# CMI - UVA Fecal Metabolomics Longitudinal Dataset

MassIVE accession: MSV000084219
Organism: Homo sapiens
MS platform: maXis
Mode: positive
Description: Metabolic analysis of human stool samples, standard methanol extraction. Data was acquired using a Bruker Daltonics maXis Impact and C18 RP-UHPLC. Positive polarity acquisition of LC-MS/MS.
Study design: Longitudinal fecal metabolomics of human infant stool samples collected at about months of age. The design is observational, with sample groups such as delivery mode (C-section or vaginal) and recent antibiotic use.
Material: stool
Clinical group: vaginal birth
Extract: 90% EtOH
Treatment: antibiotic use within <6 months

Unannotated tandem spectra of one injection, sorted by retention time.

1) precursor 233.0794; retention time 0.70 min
-----
> 84.9597 286,
> 101.0644 118,
> 105.0308 90,
> 114.9603 74,
> 116.9614 67,
> 160.9914 68,
> 172.0380 70,
> 174.9882 137,
> 175.1288 72,
> 181.0526 102,
> 193.0048 109,
> 215.0326 91,
> 224.0861 72,
> 233.0774 999
-----

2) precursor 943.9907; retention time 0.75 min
-----
> 255.0518 52,
> 276.1415 57,
> 294.1539 75,
> 300.1418 76,
> 309.9914 60,
> 323.1233 43,
> 323.9088 47,
> 418.4498 52,
> 426.4771 57,
> 474.1625 59,
> 826.7038 99,
> 930.9442 46,
> 940.9718 54,
> 943.9870 999
-----

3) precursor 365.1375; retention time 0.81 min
-----
> 84.9601 97,
> 93.0694 68,
> 121.0661 149,
> 126.0265 72,
> 130.0830 63,
> 135.0448 92,
> 143.0368 72,
> 157.8997 72,
> 182.1410 81,
> 187.0809 95,
> 237.1689 70,
> 252.0849 72,
> 262.0479 70,
> 365.1405 999
-----

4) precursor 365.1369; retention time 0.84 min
-----
> 86.0983 105,
> 109.9481 100,
> 122.0659 100,
> 127.0442 97,
> 134.9806 127,
> 138.0490 127,
> 146.9743 100,
> 150.9896 100,
> 208.8126 92,
> 247.0577 102,
> 282.1111 110,
> 305.0835 125,
> 353.0343 100,
> 365.1369 999
-----

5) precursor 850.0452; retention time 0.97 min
-----
> 212.9140 75,
> 227.9252 53,
> 234.9600 50,
> 245.9402 67,
> 246.9249 71,
> 248.9161 48,
> 286.9537 54,
> 319.9295 63,
> 461.0136 61,
> 675.9850 209,
> 807.9272 136,
> 808.0028 999,
> 808.9929 170,
> 850.0444 98
-----

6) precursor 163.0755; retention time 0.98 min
-----
> 84.9587 754,
> 99.9680 119,
> 100.9329 78,
> 100.9894 87,
> 102.9702 134,
> 103.0556 124,
> 105.0328 999,
> 115.9649 112,
> 116.9723 83,
> 120.0806 865,
> 136.9523 87,
> 145.0168 236,
> 146.9952 90,
> 163.0770 348
-----

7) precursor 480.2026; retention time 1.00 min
-----
> 120.0810 796,
> 121.0818 61,
> 128.8736 35,
> 131.0482 37,
> 149.0636 134,
> 166.0864 999,
> 167.1008 57,
> 174.9639 35,
> 205.9969 43,
> 212.0420 38,
> 258.0276 33,
> 277.1423 37,
> 393.3457 35,
> 475.9052 34
-----

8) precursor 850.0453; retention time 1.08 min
-----
> 212.9180 38,
> 227.9345 42,
> 243.9497 58,
> 248.9121 42,
> 384.9498 38,
> 391.9311 49,
> 425.9955 39,
> 502.8806 36,
> 590.9299 36,
> 675.9818 142,
> 807.9205 60,
> 808.0021 999,
> 808.9632 53,
> 809.0137 163
-----

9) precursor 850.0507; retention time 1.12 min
-----
> 167.9427 35,
> 227.9255 50,
> 245.9325 59,
> 246.9229 44,
> 248.9184 50,
> 259.9466 35,
> 324.0105 36,
> 543.9603 43,
> 583.9623 35,
> 655.9749 53,
> 675.9834 91,
> 808.0012 999,
> 809.0064 132,
> 850.0392 121
-----

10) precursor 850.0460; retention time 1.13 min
-----
> 153.0171 38,
> 227.9258 73,
> 228.9074 88,
> 234.9720 40,
> 245.9399 68,
> 247.9327 75,
> 256.9665 50,
> 425.0097 40,
> 451.9701 48,
> 543.9565 47,
> 675.9886 100,
> 807.9994 999,
> 809.0176 153,
> 850.0526 69
-----

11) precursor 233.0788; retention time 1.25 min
-----
> 84.9605 546,
> 100.9930 233,
> 105.0362 123,
> 128.0634 165,
> 144.0012 207,
> 144.9590 165,
> 154.0898 126,
> 155.1053 145,
> 161.0122 126,
> 162.0006 139,
> 163.9678 136,
> 174.9943 217,
> 197.0089 116,
> 233.0810 999
-----

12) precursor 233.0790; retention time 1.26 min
-----
> 84.9591 65,
> 95.0892 70,
> 123.0439 87,
> 125.9844 110,
> 143.9940 99,
> 155.1120 68,
> 162.9712 104,
> 170.9960 75,
> 177.0103 71,
> 180.9827 100,
> 187.1488 114,
> 206.2238 75,
> 208.9754 112,
> 233.0806 999
-----

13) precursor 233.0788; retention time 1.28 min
-----
> 84.0525 131,
> 84.9604 634,
> 102.9684 113,
> 113.0958 103,
> 132.1195 124,
> 135.0204 108,
> 136.0425 110,
> 143.9983 237,
> 145.0142 145,
> 160.9904 110,
> 163.0274 118,
> 181.0395 210,
> 204.0471 134,
> 233.0802 999
-----

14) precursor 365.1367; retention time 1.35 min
-----
> 87.0561 999,
> 89.0610 661,
> 126.0501 626,
> 127.0903 677,
> 144.0700 830,
> 161.0988 593,
> 183.0955 830,
> 184.9383 762,
> 198.9117 593,
> 202.8604 728,
> 237.0665 897,
> 243.1294 762,
> 339.2223 610,
> 344.1871 644
-----

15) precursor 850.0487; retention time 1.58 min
-----
> 111.9775 51,
> 245.9410 214,
> 247.9352 65,
> 248.9155 145,
> 299.9278 60,
> 348.9898 57,
> 523.9505 91,
> 543.9479 53,
> 563.9591 86,
> 676.0013 75,
> 676.9984 59,
> 808.0040 999,
> 808.9963 210,
> 850.0361 177
-----

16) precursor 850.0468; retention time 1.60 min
-----
> 227.9282 135,
> 228.9082 67,
> 244.9241 67,
> 246.9215 55,
> 248.9193 79,
> 319.9372 54,
> 348.9693 56,
> 543.9599 74,
> 563.9692 45,
> 675.9883 72,
> 693.9626 57,
> 808.0025 999,
> 809.0048 140,
> 850.0439 70
-----

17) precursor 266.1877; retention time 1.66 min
-----
> 83.0517 141,
> 105.0319 120,
> 118.9707 120,
> 121.0703 132,
> 155.1079 138,
> 157.9738 123,
> 163.9453 132,
> 174.9913 135,
> 209.0398 206,
> 209.1255 156,
> 248.1724 179,
> 249.1542 288,
> 255.0377 170,
> 266.1854 999
-----

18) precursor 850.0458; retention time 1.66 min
-----
> 175.9879 68,
> 188.9564 55,
> 227.9269 54,
> 240.9692 55,
> 245.9328 61,
> 247.9297 61,
> 262.2083 51,
> 635.9803 56,
> 667.1553 52,
> 675.9467 79,
> 675.9908 165,
> 808.0030 999,
> 809.0134 298,
> 809.9969 73
-----

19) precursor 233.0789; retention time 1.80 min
-----
> 84.9602 180,
> 102.9675 133,
> 105.0311 159,
> 118.9996 168,
> 125.9849 211,
> 143.9989 429,
> 147.0206 102,
> 160.9883 135,
> 162.9705 111,
> 163.0308 213,
> 177.9959 125,
> 181.0357 161,
> 214.1071 156,
> 233.0750 999
-----

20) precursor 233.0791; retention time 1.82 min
-----
> 84.9607 110,
> 100.9923 63,
> 116.9655 102,
> 125.9870 160,
> 131.9723 65,
> 133.0326 58,
> 162.0080 72,
> 162.9668 58,
> 163.0326 54,
> 174.9862 63,
> 179.0054 71,
> 193.0056 106,
> 218.0845 63,
> 233.0820 999
-----

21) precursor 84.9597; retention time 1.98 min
-----
> 84.9597 999,
> 85.0327 177,
> 85.0652 103
-----

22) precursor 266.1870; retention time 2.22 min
-----
> 84.9582 78,
> 95.0577 113,
> 107.0615 65,
> 154.1268 87,
> 170.9705 68,
> 172.9532 64,
> 189.9701 98,
> 219.1493 93,
> 225.9736 111,
> 237.1635 175,
> 245.9956 63,
> 248.1737 134,
> 249.1661 124,
> 266.1861 999
-----

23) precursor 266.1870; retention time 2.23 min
-----
> 84.9569 82,
> 93.0389 60,
> 95.0602 260,
> 163.0066 69,
> 176.9900 65,
> 179.1536 65,
> 201.1413 84,
> 207.9819 80,
> 221.1583 74,
> 230.1696 120,
> 237.1586 325,
> 248.1672 110,
> 249.1546 80,
> 266.1903 999
-----

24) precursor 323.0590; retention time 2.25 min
-----
> 84.9598 480,
> 101.9834 431,
> 135.9382 999,
> 153.9504 375,
> 181.9457 329,
> 182.9261 458,
> 192.0780 329,
> 200.9432 340,
> 217.9650 931,
> 236.0306 340,
> 254.0370 522,
> 272.0507 564,
> 300.0433 397,
> 311.0349 356
-----

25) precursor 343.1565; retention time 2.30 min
-----
> 81.0339 65,
> 95.0500 68,
> 95.0846 62,
> 101.9848 120,
> 105.0337 944,
> 121.1046 65,
> 135.9395 165,
> 163.0764 999,
> 193.9817 61,
> 232.0183 105,
> 255.0322 80,
> 272.0405 80,
> 276.0409 87,
> 326.0251 62
-----

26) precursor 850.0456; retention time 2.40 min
-----
> 183.9515 99,
> 210.9147 123,
> 212.9129 83,
> 225.9287 113,
> 227.9262 89,
> 228.9085 75,
> 245.9348 139,
> 246.9205 178,
> 299.9249 82,
> 319.9341 97,
> 675.9723 74,
> 808.0015 999,
> 809.0125 328,
> 850.0468 94
-----

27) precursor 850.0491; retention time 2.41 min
-----
> 167.9365 111,
> 175.9833 84,
> 227.9234 77,
> 232.9216 69,
> 245.9406 108,
> 247.9320 72,
> 299.9275 156,
> 319.9371 152,
> 543.9664 90,
> 675.9711 129,
> 807.9993 999,
> 809.0010 304,
> 810.0204 84,
> 850.0428 122
-----

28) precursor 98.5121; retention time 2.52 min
-----
> 82.0020 657,
> 82.0630 438,
> 85.0222 274,
> 87.0058 534,
> 96.0079 999
-----

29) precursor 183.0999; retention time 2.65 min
-----
> 87.0480 48,
> 95.0863 42,
> 97.9690 106,
> 119.0724 42,
> 124.0738 84,
> 127.0569 41,
> 131.9731 65,
> 132.1196 64,
> 137.1085 40,
> 139.0545 63,
> 141.9530 48,
> 159.9710 78,
> 165.1363 97,
> 183.1009 999
-----

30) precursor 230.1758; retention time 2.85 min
-----
> 81.0712 235,
> 100.0758 272,
> 114.0509 163,
> 116.0681 242,
> 129.0714 189,
> 142.1211 174,
> 143.1065 189,
> 160.1328 352,
> 168.0734 163,
> 184.1675 223,
> 187.0689 197,
> 195.1674 170,
> 220.1289 163,
> 230.1773 999
-----
